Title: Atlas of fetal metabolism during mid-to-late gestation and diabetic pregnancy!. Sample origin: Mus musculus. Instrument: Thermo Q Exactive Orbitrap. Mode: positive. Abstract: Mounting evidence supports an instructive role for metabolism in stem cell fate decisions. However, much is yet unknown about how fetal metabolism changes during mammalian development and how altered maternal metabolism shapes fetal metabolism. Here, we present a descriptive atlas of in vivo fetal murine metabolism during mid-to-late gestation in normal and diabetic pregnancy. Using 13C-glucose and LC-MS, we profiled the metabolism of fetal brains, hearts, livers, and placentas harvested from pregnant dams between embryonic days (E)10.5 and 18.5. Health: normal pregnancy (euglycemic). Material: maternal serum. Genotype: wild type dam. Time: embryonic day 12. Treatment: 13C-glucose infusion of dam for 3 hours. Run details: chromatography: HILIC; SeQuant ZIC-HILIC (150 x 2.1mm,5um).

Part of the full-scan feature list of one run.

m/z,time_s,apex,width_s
167.154,11,3.0e4,31
287.220,14,4.8e3,65
212.173,25,2.5e4,17
211.143,25,4.5e3,55
193.001,32,4.9e3,45
315.252,32,4.8e3,48
212.069,35,9.0e3,51
371.314,35,5.0e3,51
212.177,42,4.7e4,45
190.143,42,5.7e3,48
150.120,42,5.0e3,38
424.361,42,4.9e3,48
157.169,45,4.8e4,55
138.054,45,4.5e3,58
410.182,45,4.3e3,48
155.142,45,4.2e3,27
265.165,45,4.1e3,20
212.061,49,5.4e4,61
288.143,49,5.5e3,65
173.136,49,5.2e3,34
220.132,49,4.7e3,62
166.049,49,4.3e3,41
212.120,52,9.9e3,38
234.170,52,5.8e3,41
161.117,52,5.1e3,41
134.081,52,4.8e3,48
319.165,52,4.7e3,24
185.092,52,4.5e3,38
299.257,52,4.4e3,34
212.174,56,4.7e4,31
213.147,56,5.9e3,55
283.164,56,5.8e3,45
188.091,56,5.3e3,58
423.247,56,4.8e3,31
170.153,56,4.3e3,20
147.076,56,4.0e3,27
212.127,59,5.3e4,31
207.133,59,5.3e3,65
234.115,59,5.2e3,21
204.159,59,5.0e3,27
76.040,59,5.0e3,65
405.221,59,4.7e3,17
141.065,59,4.4e3,34
104.074,59,4.4e3,31
136.112,59,4.2e3,21
405.198,63,1.1e4,58
143.070,63,4.5e3,48
212.135,66,1.6e4,37
212.054,66,1.4e4,17
382.039,66,4.8e3,51
111.080,66,4.7e3,24
122.027,66,4.2e3,14
212.063,69,3.6e4,21
212.073,73,1.6e4,27
316.161,73,1.2e4,48
627.113,73,5.4e3,62
142.026,73,4.9e3,31
202.068,76,9.3e3,54
323.527,85,3.2e5,12
625.512,88,3.5e5,14
568.456,88,3.3e5,12
463.782,88,3.1e5,11
876.557,88,2.9e5,12
483.375,91,3.2e5,11
419.314,91,3.1e5,115
419.773,91,3.0e5,17
84.396,91,2.9e5,14
452.393,91,2.8e5,28
438.377,94,3.3e5,23
394.351,94,3.3e5,11
87.399,94,3.2e5,17
430.201,97,3.1e5,14
226.216,97,3.1e5,14
137.132,97,2.8e5,14
179.179,99,3.5e5,25
444.330,99,3.5e5,19
140.885,99,3.4e5,22
279.158,99,3.4e5,30
522.247,99,3.3e5,17
607.502,99,3.1e5,19
118.065,99,2.9e5,25
327.263,99,2.9e5,19
140.382,99,2.8e5,14
147.116,99,2.7e5,27
242.210,102,3.5e5,16
399.142,102,3.4e5,11
417.152,102,3.2e5,19
123.117,102,2.9e5,27
105.070,102,2.9e5,19
323.305,102,2.7e5,19
684.447,102,2.6e5,14
70.316,102,2.4e5,16
143.106,105,3.3e5,31
149.132,105,3.1e5,36
376.211,105,3.1e5,16
343.258,105,2.5e5,14
297.155,105,2.5e5,39
111.080,105,2.3e5,28
561.185,108,3.5e5,25
327.336,108,3.2e5,81
300.180,108,2.9e5,14
285.297,108,2.8e5,25
195.137,108,2.8e5,14
273.289,108,2.6e5,22
306.205,108,2.4e5,16
157.085,108,2.2e5,16
153.090,110,3.4e5,25
358.240,110,2.8e5,16
211.132,110,2.8e5,19
249.195,110,2.8e5,14
137.096,110,2.6e5,31
274.216,110,2.2e5,22
153.127,110,2.0e5,33
240.159,113,3.5e5,14
204.122,113,3.5e5,19
207.137,113,2.5e5,14
451.388,113,2.2e5,17
183.101,113,2.1e5,11
230.174,116,2.8e5,14
343.331,116,2.6e5,42
167.106,116,2.4e5,34
250.200,119,3.1e5,11
185.117,119,2.6e5,25
230.139,119,2.4e5,119
302.159,121,3.3e5,20
246.133,121,2.8e5,20
316.174,121,2.3e5,23
125.096,121,1.8e5,20
216.175,124,2.8e5,27
395.362,127,2.6e5,14
352.244,127,1.5e5,15
201.125,130,2.8e5,12
209.138,130,1.7e5,30
385.272,130,1.4e5,24
383.325,133,2.6e5,58
144.101,133,2.2e5,53
311.304,133,1.5e5,61
194.117,133,1.3e5,311
198.083,133,1.2e5,21
157.086,133,9.2e4,33
168.122,136,3.5e5,27
100.076,136,3.2e5,27
401.336,136,2.6e5,39
282.341,136,1.9e5,30
202.107,136,1.6e5,46
898.781,136,1.3e5,24
226.083,136,1.2e5,21
201.197,136,1.2e5,24
509.277,136,1.2e5,52
245.135,136,1.1e5,30
189.131,139,3.0e5,64
194.080,139,2.4e5,42
922.780,139,1.2e5,30
900.797,139,1.0e5,34
187.126,139,9.3e4,449
638.306,139,9.2e4,40
441.150,139,8.2e4,30
201.188,142,3.2e5,21
201.085,142,3.2e5,21
280.141,142,2.9e5,21
385.341,142,2.3e5,67
875.785,142,2.1e5,51
210.109,142,1.3e5,46
136.021,142,8.7e4,75
461.336,142,7.0e4,30
280.310,145,3.4e5,21
342.310,145,2.3e5,61
162.058,145,2.2e5,55
132.102,145,1.5e5,37
332.330,145,9.4e4,34
174.055,145,8.7e4,27
281.214,145,7.2e4,21
328.339,145,6.9e4,37
251.102,148,2.2e5,49
218.174,148,2.0e5,48
86.060,151,1.3e5,37
214.154,151,1.1e5,37
518.338,151,5.6e4,34
184.096,151,5.1e4,21
247.107,154,3.3e5,43
192.068,154,1.6e5,49
79.022,154,1.4e5,160
192.195,154,1.3e5,12
123.091,154,8.9e4,18
402.310,154,7.4e4,28
127.050,154,7.2e4,24
423.181,154,5.9e4,101
404.326,157,2.0e5,18
609.343,157,1.8e5,21
304.299,157,1.6e5,37
150.058,157,1.6e5,31
159.112,157,1.5e5,40
154.049,157,1.1e5,34
136.039,157,7.6e4,24
207.123,157,6.9e4,46
124.097,157,5.3e4,34
130.086,160,2.7e5,31
123.071,160,6.5e4,15
237.133,160,4.3e4,34
190.086,163,2.7e5,40
282.333,163,1.9e5,46
176.037,163,7.5e4,28
291.190,163,6.8e4,49
148.096,163,5.9e4,31
124.112,163,5.0e4,18
158.154,163,4.4e4,63
176.128,166,2.0e5,34
188.091,166,1.6e5,53
206.084,166,9.4e4,25
282.312,166,7.6e4,22
244.997,166,6.1e4,37
197.057,166,4.8e4,31
590.358,169,3.1e5,55
271.074,169,2.6e5,41
262.023,169,2.6e5,40
380.086,169,2.1e5,49
282.229,169,2.1e5,16
234.133,169,1.0e5,78
178.053,169,1.0e5,46
434.336,169,6.2e4,28
181.068,169,5.9e4,40
740.366,169,5.3e4,12
232.117,169,3.8e4,41
214.107,169,3.0e4,28
282.329,172,2.7e5,19
280.313,172,1.8e5,19
146.081,172,1.5e5,104
116.071,172,1.2e5,50
310.329,172,9.5e4,37
231.133,172,8.9e4,56
212.083,172,5.6e4,22
130.065,172,5.1e4,41
160.108,172,3.5e4,28
282.221,176,1.5e5,25
139.050,176,1.3e5,69
139.075,176,5.5e4,57
147.076,176,3.9e4,31
196.094,176,3.2e4,38
179.063,176,2.7e4,246
280.209,179,1.8e5,25
233.091,179,1.4e5,44
176.091,179,6.6e4,105
144.982,179,6.0e4,136
109.032,179,5.5e4,22
148.133,182,2.7e5,41
168.101,182,7.1e4,38
212.103,182,5.7e4,31
236.112,182,3.7e4,54
154.061,182,3.5e4,32
329.004,182,3.1e4,115
902.812,182,2.2e4,19
281.294,185,3.5e5,44
168.065,185,1.8e5,32
144.065,185,1.6e5,91
286.102,185,1.1e5,35
169.060,185,1.1e5,47
125.071,185,6.0e4,230
85.065,185,4.4e4,19
113.035,185,4.2e4,32
208.190,185,3.5e4,250
240.999,185,3.3e4,38
102.055,185,3.3e4,61
201.234,185,2.6e4,28
219.018,188,1.3e5,44
151.061,188,5.4e4,38
157.105,188,5.1e4,44
128.070,188,3.9e4,60
229.081,188,3.2e4,25
223.107,191,1.0e5,35
212.062,191,7.6e4,65
283.103,191,5.0e4,38
113.071,191,2.9e4,25
296.169,191,2.7e4,25
354.284,191,2.4e4,38
244.117,191,2.2e4,80
134.081,195,1.9e5,35
175.115,195,6.5e4,50
221.015,195,4.5e4,35
244.190,195,2.9e4,41
192.065,195,2.6e4,25
128.953,195,1.8e4,38
245.112,198,1.3e5,35
247.128,198,3.6e4,28
180.101,198,3.3e4,54
236.044,198,2.8e4,22
256.058,198,2.5e4,67
211.143,198,1.8e4,19
138.091,198,1.5e4,22
150.112,201,3.1e5,41
217.118,201,1.8e5,54
378.070,201,6.1e4,47
224.091,201,5.2e4,44
122.081,201,4.8e4,115
309.143,201,3.8e4,32
171.137,201,2.7e4,81
244.036,201,2.5e4,28
173.117,201,2.4e4,45
153.058,201,1.9e4,22
213.159,201,1.7e4,93
251.138,201,1.7e4,16
228.268,204,4.2e4,48
253.263,204,3.8e4,44
192.152,204,3.3e4,22
257.112,204,2.3e4,32
434.037,204,2.1e4,58
237.123,204,2.1e4,38
256.165,207,9.7e4,130
268.103,207,6.9e4,35
231.083,207,3.6e4,35
223.096,207,1.8e4,71
431.096,207,1.7e4,26
230.101,207,1.5e4,35
154.086,207,1.4e4,22
313.982,207,1.2e4,25
257.980,210,4.9e4,16
151.086,210,3.9e4,25
261.028,210,3.2e4,35
156.042,210,3.0e4,16
248.069,210,2.8e4,16
226.128,210,2.5e4,35
262.192,210,1.9e4,35
227.102,210,1.3e4,19
242.099,214,1.2e5,41
212.086,214,7.2e4,80
342.201,214,3.9e4,109
317.099,214,2.9e4,39
323.180,214,2.7e4,38
251.102,214,1.8e4,26
190.107,217,3.3e5,308
245.026,217,5.5e4,26
258.108,217,5.4e4,32
124.039,217,4.2e4,42
234.150,217,4.0e4,51
184.096,217,4.0e4,51
191.048,217,2.6e4,35
195.074,217,1.9e4,19
189.148,217,1.7e4,90
169.133,217,1.5e4,55
88.022,217,1.5e4,13
186.123,217,1.4e4,19
143.070,217,1.3e4,45
250.128,220,2.1e5,35
242.113,220,9.6e4,32
213.052,220,5.3e4,32
126.066,220,5.2e4,42
240.071,220,5.1e4,26
271.092,220,3.3e4,35
162.054,220,2.7e4,29
215.102,220,2.5e4,84
391.959,220,2.2e4,51
225.122,220,1.5e4,35
183.076,220,1.5e4,26
212.090,223,1.6e5,35
139.042,223,4.8e4,29
384.178,223,3.3e4,42
90.055,223,3.3e4,58
416.026,223,2.0e4,51
203.102,223,1.9e4,55
220.190,223,1.8e4,35
136.075,223,1.3e4,35
160.096,226,2.7e5,117
171.076,226,9.1e4,39
146.117,226,9.0e4,45
186.076,226,5.1e4,36
256.148,226,5.0e4,39
136.062,226,4.7e4,36
133.069,226,3.8e4,51
363.157,226,3.6e4,48
114.062,226,3.6e4,10
293.257,226,2.8e4,39
212.108,226,2.3e4,29
253.138,226,2.3e4,32
182.102,226,2.1e4,42
365.206,226,1.9e4,71
267.008,226,1.8e4,23
199.072,226,1.5e4,19
176.070,230,1.7e5,26
142.086,230,1.6e5,45
276.195,230,6.6e4,127
168.032,230,4.2e4,32
215.138,230,3.2e4,67
179.091,230,3.2e4,48
125.060,230,2.2e4,39
334.158,230,2.1e4,36
158.123,230,1.9e4,20
350.120,230,1.7e4,39
137.132,230,1.2e4,29
104.082,230,1.2e4,26
114.033,233,1.1e5,13
114.053,233,9.7e4,42
328.138,233,9.1e4,42
114.070,233,5.9e4,29
114.062,233,5.6e4,20
115.086,233,4.1e4,16
191.081,233,3.3e4,16
113.060,233,3.0e4,48
395.337,233,2.5e4,26
275.123,233,2.3e4,39
352.197,233,1.8e4,23
600.354,233,1.8e4,13
